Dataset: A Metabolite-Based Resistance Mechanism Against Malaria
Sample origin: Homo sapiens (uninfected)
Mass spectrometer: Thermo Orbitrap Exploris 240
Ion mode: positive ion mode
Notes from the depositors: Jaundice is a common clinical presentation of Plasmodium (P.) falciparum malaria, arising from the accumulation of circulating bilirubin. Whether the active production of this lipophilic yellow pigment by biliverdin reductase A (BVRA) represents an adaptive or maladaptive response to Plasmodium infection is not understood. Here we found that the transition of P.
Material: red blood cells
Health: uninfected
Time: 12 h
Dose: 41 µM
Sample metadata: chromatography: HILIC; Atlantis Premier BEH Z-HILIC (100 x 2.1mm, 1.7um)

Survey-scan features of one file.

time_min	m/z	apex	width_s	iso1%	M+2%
16.14	887.1724	1.4e5	12	-	-
16.14	896.3465	1.4e5	14	-	-
16.14	837.4425	1.2e5	5	-	-
16.14	848.8301	1.1e5	9	-	-
16.14	845.4973	9.2e4	12	-	-
16.15	757.0507	3.2e5	31	-	-
16.15	842.0545	2.6e5	17	-	-
16.15	758.2003	2.0e5	6	-	-
16.15	837.9970	1.5e5	10	-	-
16.15	794.5230	1.5e5	6	-	-
16.15	756.9505	1.0e5	12	-	-
16.15	754.1975	9.5e4	12	-	-
16.15	284.2061	7.7e4	32	-	-
16.17	844.2734	2.6e5	17	-	-
16.17	842.9981	2.3e5	22	154	-
16.17	723.4306	2.2e5	33	-	-
16.17	896.7601	1.8e5	6	-	-
16.17	896.7049	1.6e5	7	-	-
16.17	894.5251	1.6e5	7	-	-
16.17	794.4704	1.2e5	10	-	-
16.17	896.4071	1.2e5	8	-	-
16.17	894.6424	9.9e4	9	-	-
16.19	721.4308	3.8e5	5	-	-
16.19	796.1572	2.1e5	7	-	-
16.19	838.0519	1.7e5	41	52	-
16.19	888.6446	1.7e5	6	-	-
16.19	891.6456	1.5e5	13	-	-
16.19	428.0358	1.3e5	45	-	-
16.19	795.6304	1.1e5	38	-	-
16.19	144.0652	9.0e4	23	-	-
16.20	721.2394	3.8e5	4	-	-
16.20	841.8889	2.9e5	6	-	-
16.20	887.9971	1.8e5	7	-	-
16.20	839.2205	1.8e5	16	-	-
16.20	762.3481	1.7e5	10	-	-
16.20	794.2615	1.5e5	6	-	-
16.20	836.3852	1.3e5	8	-	-
16.20	800.4724	1.3e5	8	-	-
16.20	882.5755	1.2e5	14	-	-
16.20	721.5741	1.1e5	6	-	-
16.20	756.6481	1.1e5	15	-	-
16.20	885.3506	1.0e5	9	-	-
16.22	721.3824	4.7e5	12	-	-
16.22	841.8340	3.5e5	6	-	-
16.22	796.7369	2.4e5	31	-	-
16.22	847.1060	2.3e5	8	-	-
16.22	799.8393	1.8e5	5	-	-
16.22	802.2069	1.7e5	5	-	-
16.22	893.8766	1.7e5	12	-	-
16.22	758.4003	1.6e5	11	-	-
16.22	801.4193	1.4e5	21	-	-
16.22	837.3308	1.3e5	12	-	-
16.22	886.3506	1.1e5	7	-	-
16.22	806.4733	9.1e4	6	-	-
16.23	843.1101	2.1e5	17	-	-
16.23	840.7205	1.8e5	31	-	-
16.23	887.5858	1.2e5	6	-	-
16.23	794.1555	1.1e5	8	-	-
16.23	758.5511	8.4e4	8	-	-
16.25	893.1165	4.8e5	11	-	-
16.25	797.7887	1.9e5	29	-	-
16.25	797.8414	1.7e5	11	-	-
16.25	846.6069	1.3e5	13	-	-
16.25	846.4382	1.3e5	14	-	-
16.25	723.5256	1.1e5	6	-	-
16.25	805.8966	1.0e5	11	-	-
16.26	799.1052	4.9e5	47	-	-
16.26	798.9461	2.2e5	23	-	-
16.26	797.9470	2.0e5	8	-	-
16.26	837.1081	2.0e5	11	-	-
16.26	846.8853	2.0e5	38	-	-
16.26	759.9968	1.9e5	10	-	-
16.26	805.5288	1.7e5	31	-	-
16.26	892.4696	1.4e5	10	-	-
16.26	892.5281	1.1e5	15	-	-
16.26	845.6615	9.3e4	6	146	-
16.26	251.1847	8.4e4	23	-	-
16.28	757.0003	2.5e5	14	-	-
16.28	760.0972	1.6e5	19	-	-
16.28	794.9971	1.6e5	8	-	-
16.28	801.3664	1.5e5	12	-	-
16.28	800.4190	1.5e5	5	-	-
16.28	846.6642	1.3e5	10	-	-
16.28	845.2192	1.2e5	18	-	-
16.28	836.4418	8.2e4	9	-	-
16.29	841.7224	5.6e5	21	-	-
16.29	885.5216	1.8e5	15	-	-
16.29	836.4966	1.6e5	6	-	-
16.29	887.4668	1.6e5	19	-	-
16.29	887.2315	1.5e5	32	-	-
16.29	805.4234	9.5e4	9	-	-
16.29	794.4177	8.4e4	6	-	-
16.29	203.2225	7.2e4	6	-	-
16.31	757.1007	5.4e5	13	-	-
16.31	799.6326	3.5e5	18	-	-
16.31	844.5513	2.9e5	15	-	-
16.31	723.4785	2.6e5	11	-	-
16.31	891.4103	1.9e5	17	84	-
16.31	885.7418	1.1e5	6	-	-
16.31	888.4079	9.7e4	11	-	-
16.32	759.5516	5.6e5	21	-	-
16.32	800.1550	2.6e5	23	-	-
16.32	800.1023	2.2e5	13	-	-
16.32	800.3130	2.1e5	14	-	-
16.32	839.1085	2.0e5	6	-	-
16.32	889.5852	1.9e5	19	-	-
16.32	756.5493	1.7e5	42	-	-
16.32	890.0559	1.7e5	11	-	-
16.32	840.7764	1.6e5	5	-	-
16.32	847.1630	1.3e5	10	-	-
16.32	757.9488	1.2e5	6	-	-
16.32	210.1095	1.2e5	38	-	-
16.32	837.0512	1.1e5	8	-	-
16.32	762.1468	9.7e4	9	-	-
16.32	762.2476	7.5e4	7	-	-
16.34	896.6422	2.2e5	9	-	-
16.34	892.8196	1.8e5	27	-	-
16.34	840.8318	1.5e5	14	-	-
16.34	799.7893	1.5e5	6	-	-
16.34	93.4821	1.3e5	65	-	-
16.34	802.2610	1.3e5	20	-	-
16.34	795.4720	1.2e5	6	-	-
16.34	795.9449	1.2e5	11	-	-
16.34	889.5253	9.5e4	9	-	-
16.35	840.2218	2.8e5	7	-	-
16.35	885.5761	2.0e5	11	-	-
16.35	757.7015	1.9e5	17	-	-
16.35	890.1145	1.8e5	8	-	-
16.35	721.5254	1.6e5	8	-	-
16.35	838.4985	1.5e5	17	-	-
16.35	839.6653	1.5e5	15	137	-
16.35	795.5245	1.5e5	17	-	-
16.35	858.1704	1.3e5	10	-	-
16.35	798.7882	1.2e5	15	-	-
16.35	847.0519	1.1e5	8	-	-
16.35	250.1772	8.3e4	8	-	-
16.37	723.2877	3.7e5	6	-	-
16.37	799.6847	3.6e5	12	-	-
16.37	892.9385	3.5e5	6	-	-
16.37	844.6066	2.6e5	17	-	-
16.37	839.6094	2.2e5	11	69	-
16.37	895.4063	1.7e5	14	-	-
16.37	893.7028	1.6e5	22	-	-
16.37	837.8850	1.6e5	8	-	-
16.37	886.4073	1.3e5	7	-	-
16.37	889.4673	1.3e5	6	-	-
16.37	832.2715	1.2e5	12	-	-
16.37	805.6857	1.2e5	17	-	-
16.37	793.8406	9.0e4	18	-	-
16.37	793.7301	7.6e4	6	-	-
16.39	796.3682	3.6e5	7	-	-
16.39	857.8686	1.7e5	27	-	-
16.39	723.1444	1.6e5	17	-	-
16.39	802.1025	1.3e5	8	-	-
16.39	796.6306	1.0e5	6	-	-
16.39	835.9658	8.2e4	10	-	-
16.39	847.6619	7.8e4	6	-	-
16.39	857.9697	7.3e4	6	-	-
16.40	840.3316	3.3e5	19	-	-
16.40	889.7030	3.1e5	13	-	-
16.40	794.7878	2.2e5	27	-	-
16.40	797.9475	2.1e5	7	-	-
16.40	839.5541	1.8e5	13	-	-
16.40	779.8818	1.7e5	25	-	-
16.40	756.4992	1.6e5	8	-	-
16.40	839.3858	1.5e5	30	-	-
16.40	890.2331	1.2e5	13	-	-
16.40	892.5859	1.1e5	6	-	-
16.40	846.5505	1.1e5	10	-	-
16.40	802.0494	9.9e4	10	-	-
16.40	723.0500	7.6e4	6	-	-
16.42	799.0525	3.3e5	12	-	-
16.42	893.9355	2.7e5	25	-	-
16.42	800.2077	2.4e5	10	-	-
16.42	794.6819	2.2e5	7	-	-
16.42	896.4663	2.1e5	9	-	-
16.42	885.6862	2.1e5	11	-	-
16.42	896.5822	1.8e5	17	-	-
16.42	802.3125	1.7e5	27	-	-
16.42	795.1023	1.3e5	6	-	-
16.42	794.4729	1.3e5	8	-	-
16.42	804.4198	1.1e5	5	-	-
16.42	136.0614	9.8e4	48	-	-
16.42	755.1481	9.5e4	8	-	-
16.42	895.8777	8.8e4	5	-	-
16.42	114.0910	8.8e4	44	-	-
16.42	88.5562	8.6e4	37	-	-
16.43	721.4780	2.5e5	10	-	-
16.43	891.4701	1.9e5	16	-	-
16.43	838.2743	1.7e5	15	72	-
16.43	843.0541	1.6e5	11	-	-
16.43	760.1480	1.4e5	16	-	-
16.43	885.4649	1.3e5	14	-	-
16.43	805.5823	1.3e5	11	-	-
16.43	754.3967	1.2e5	9	-	-
16.43	758.5496	1.2e5	6	-	-
16.43	88.5620	9.7e4	44	-	-
16.45	846.7180	2.4e5	9	-	-
16.45	838.8327	2.2e5	7	-	-
16.45	800.2605	2.2e5	17	-	-
16.45	841.9428	1.9e5	25	-	-
16.45	849.0496	1.5e5	6	-	-
16.45	779.2433	1.4e5	39	-	-
16.45	888.9375	1.3e5	13	-	-
16.45	896.2912	1.2e5	21	-	-
16.45	352.2451	8.1e4	18	-	-
16.46	889.9389	2.6e5	32	-	-
16.46	799.9441	2.4e5	24	-	-
16.46	844.7188	2.3e5	18	-	-
16.46	796.0514	2.0e5	28	-	-
16.46	846.9958	1.8e5	23	51	-
16.48	890.4108	4.6e5	51	-	-
16.48	798.9977	2.8e5	12	-	-
16.48	837.9399	2.0e5	3	-	-
16.48	800.5784	1.5e5	15	-	-
16.48	794.5239	1.3e5	6	-	-
16.48	268.1035	1.1e5	487	-	-
16.48	837.2744	1.1e5	18	-	-
16.49	759.2511	5.6e5	10	-	-
16.49	838.9966	3.8e5	7	64	-
16.49	894.1124	3.1e5	4	-	-
16.49	64.0156	2.6e5	107	-	-
16.49	799.7364	2.6e5	11	-	-
16.49	889.6444	2.3e5	11	-	-
16.49	846.7733	1.6e5	12	-	-
16.49	793.9975	1.4e5	17	-	-
16.49	845.6625	1.4e5	17	-	-
16.49	759.8985	1.1e5	9	-	-
16.51	894.2890	1.6e5	35	-	-
16.51	886.3509	7.0e4	11	-	-
16.52	840.5546	3.2e5	10	-	-
16.52	756.7505	1.6e5	10	-	-
16.52	714.6411	1.5e5	32	-	-
16.52	839.7210	1.5e5	19	-	-
16.52	802.4205	9.9e4	6	-	-
16.52	847.1095	8.7e4	6	-	-
16.52	61.0395	8.2e4	18	-	-
16.54	839.0534	2.2e5	21	-	-
16.54	891.5255	2.0e5	9	-	-
16.54	843.1637	1.7e5	7	-	-
16.54	723.5252	1.6e5	12	-	-
16.54	839.4413	1.6e5	17	-	-
16.54	888.8814	1.5e5	8	-	-
16.54	882.4096	1.4e5	7	-	-
16.54	723.0964	9.5e4	9	-	-
16.54	375.3209	9.5e4	42	-	-
16.55	891.2947	3.1e5	4	-	-
16.55	846.8304	2.6e5	8	-	-
16.55	797.8414	2.1e5	13	57	-
16.55	760.1995	1.9e5	25	-	-
16.55	756.4994	1.5e5	8	-	-
16.55	795.9992	1.2e5	6	-	-
16.55	799.8906	1.2e5	11	-	-
16.55	798.7882	1.1e5	5	-	-
16.55	887.4677	1.1e5	14	-	-
16.55	184.1803	1.0e5	43	-	-
16.55	805.3658	9.1e4	6	-	-
16.57	844.8863	3.3e5	24	-	-
16.57	794.9469	2.5e5	7	-	-
16.57	796.4727	1.7e5	27	-	-
16.57	850.3912	1.7e5	17	-	-
16.57	795.2087	1.2e5	6	-	-
16.57	848.3272	9.8e4	12	-	-
16.57	890.1736	9.0e4	4	-	-
16.58	759.1508	2.7e5	4	-	-
16.58	894.0537	2.4e5	12	-	-
16.58	795.2606	1.2e5	6	-	-
16.58	794.1552	1.2e5	10	-	-
16.58	841.9438	1.1e5	5	-	-
16.58	885.4082	1.1e5	9	-	-
16.58	886.4664	1.0e5	11	-	-
16.58	839.1654	1.0e5	10	-	-
16.60	132.1016	3.4e5	354	-	-
16.60	837.9962	2.2e5	23	-	-
16.60	847.0504	2.1e5	10	-	-
16.60	848.1069	1.6e5	6	115	-
16.60	839.8313	1.5e5	12	-	-
16.60	895.2873	8.2e4	8	-	-
16.60	284.2061	7.4e4	8	-	-
16.61	758.1501	2.6e5	5	-	-
16.61	721.5266	2.1e5	17	-	-
16.61	796.5790	1.6e5	5	-	-
16.61	848.3860	1.6e5	11	-	-
16.61	846.6639	1.2e5	18	-	-
16.63	758.2496	3.0e5	11	-	-
16.63	799.8394	2.0e5	6	-	-
16.63	795.3673	1.3e5	6	-	-
16.63	795.0513	1.2e5	14	-	-
16.63	887.8795	1.2e5	10	-	-
16.63	86.0961	8.0e4	10	-	-
16.65	842.9431	4.1e5	15	-	-
16.65	893.4695	3.7e5	10	-	-
16.65	797.9997	3.6e5	11	-	-
16.65	802.2072	2.2e5	7	-	-
16.65	840.7204	1.7e5	7	-	-
16.65	792.5226	1.2e5	7	-	-
16.66	842.7762	4.7e5	17	-	-
16.66	798.5253	4.5e5	9	-	-
16.66	798.5783	3.1e5	27	-	-
16.66	891.7626	3.0e5	8	-	-
16.66	894.5271	2.9e5	6	-	-
16.66	798.6311	2.8e5	13	-	-
16.66	794.8406	2.5e5	9	-	-
16.66	760.3992	2.0e5	6	-	-
16.66	756.4495	1.9e5	12	-	-
16.66	839.6642	1.8e5	6	89	-
16.66	897.7011	1.1e5	8	-	-
16.66	850.5509	1.1e5	7	-	-
16.68	759.6013	5.1e5	14	-	-
16.68	721.2397	4.6e5	12	-	-
16.68	758.3993	4.6e5	7	-	-
16.68	892.2916	4.5e5	7	-	-
16.68	842.2758	3.5e5	17	233	-
16.68	758.4993	3.5e5	5	-	-
16.68	759.7011	3.0e5	11	64	-
16.68	845.1628	2.3e5	9	-	-
16.68	760.4495	2.2e5	18	-	-
16.68	895.7599	1.3e5	12	-	-
16.69	758.3494	4.6e5	14	-	-
16.69	844.7740	3.9e5	5	93	-
16.69	801.6284	3.8e5	7	-	-
16.69	842.8874	3.7e5	14	-	-
16.69	337.9688	3.4e5	8	-	-
16.69	893.5860	3.3e5	6	70	-
16.69	800.6304	2.9e5	12	-	-
16.69	845.2204	2.9e5	13	63	-
16.69	721.1440	2.8e5	22	-	-
16.69	723.3826	2.6e5	11	-	-
16.69	758.5997	2.5e5	14	-	-
16.69	850.2214	2.4e5	15	-	-
16.69	757.6516	2.4e5	9	-	-
16.69	892.4686	2.3e5	14	-	-
16.69	800.2067	2.3e5	15	-	-
16.69	802.7331	2.0e5	13	-	-
16.69	847.2737	1.9e5	7	88	-
16.69	845.9388	1.7e5	11	-	-
16.69	800.8934	1.7e5	12	-	-
16.69	721.0487	1.7e5	9	-	-
16.69	806.8439	1.3e5	13	-	-
16.71	798.1041	5.5e5	20	-	-
16.71	844.9970	4.7e5	6	-	-
16.71	843.9983	4.7e5	6	-	-
16.71	800.3143	3.3e5	14	-	-
16.71	799.6317	3.3e5	19	-	-
16.71	845.0522	3.3e5	10	-	-
16.71	800.5252	3.2e5	15	-	-
16.71	800.7352	3.1e5	9	-	-
16.71	798.6835	3.1e5	18	-	-
16.71	842.2205	2.9e5	21	-	-
16.71	850.4445	2.8e5	9	-	-
16.71	847.9970	2.7e5	9	-	-
16.71	94.0448	2.7e5	8	-	-
16.71	760.4997	2.5e5	11	-	-
16.71	192.0614	2.4e5	10	-	-
16.71	848.7719	2.3e5	5	-	-
16.71	794.8935	2.3e5	20	-	-
16.71	848.8267	2.1e5	6	-	-
16.71	146.0296	2.1e5	6	-	-
16.71	893.6441	2.1e5	19	-	-
16.71	423.9542	2.0e5	6	-	-
16.71	760.6487	1.9e5	18	-	-
16.71	309.9740	1.9e5	6	-	-
16.71	838.2182	1.9e5	21	-	-
16.71	848.6604	1.7e5	12	-	-
16.71	378.9953	1.6e5	6	-	-
16.71	849.1063	1.6e5	7	-	-
16.71	225.9861	1.5e5	6	-	-
16.71	892.5263	1.4e5	26	-	-
16.71	853.8244	1.4e5	6	-	-
16.71	203.2226	1.3e5	7	-	-
16.71	291.9760	1.2e5	14	-	-
16.71	807.8908	1.1e5	11	-	-
16.71	355.9794	1.1e5	6	-	-
16.71	82.5368	1.1e5	6	-	-
16.71	837.2210	1.1e5	8	-	-
16.72	241.9992	4.8e5	7	22	27
16.72	223.9885	4.7e5	9	-	-
16.72	892.2335	4.5e5	18	-	-
16.72	892.3506	3.9e5	8	-	-
16.72	796.3685	3.9e5	9	-	-
16.72	846.4390	3.5e5	4	-	-
16.72	758.2994	3.3e5	14	-	-
16.72	800.3667	3.3e5	29	-	-
16.72	801.7858	2.9e5	9	-	-
16.72	758.5502	2.7e5	12	-	-
16.72	800.4189	2.7e5	26	66	-
16.72	894.6429	2.6e5	8	-	-
16.72	805.6847	2.5e5	6	-	-
16.72	846.1635	2.5e5	9	-	-
16.72	892.4098	2.4e5	13	-	-
16.72	801.9457	2.4e5	11	-	-
16.72	844.1645	2.3e5	11	-	-
16.72	893.8797	2.2e5	12	-	-
16.72	896.3486	1.9e5	16	-	-
16.72	848.0512	1.9e5	17	56	-
16.72	802.3132	1.8e5	13	-	-
16.72	851.3293	1.7e5	11	-	-
16.72	123.0401	1.7e5	8	-	-
16.72	339.9661	1.5e5	7	-	-
16.72	73.5316	1.4e5	4	-	-
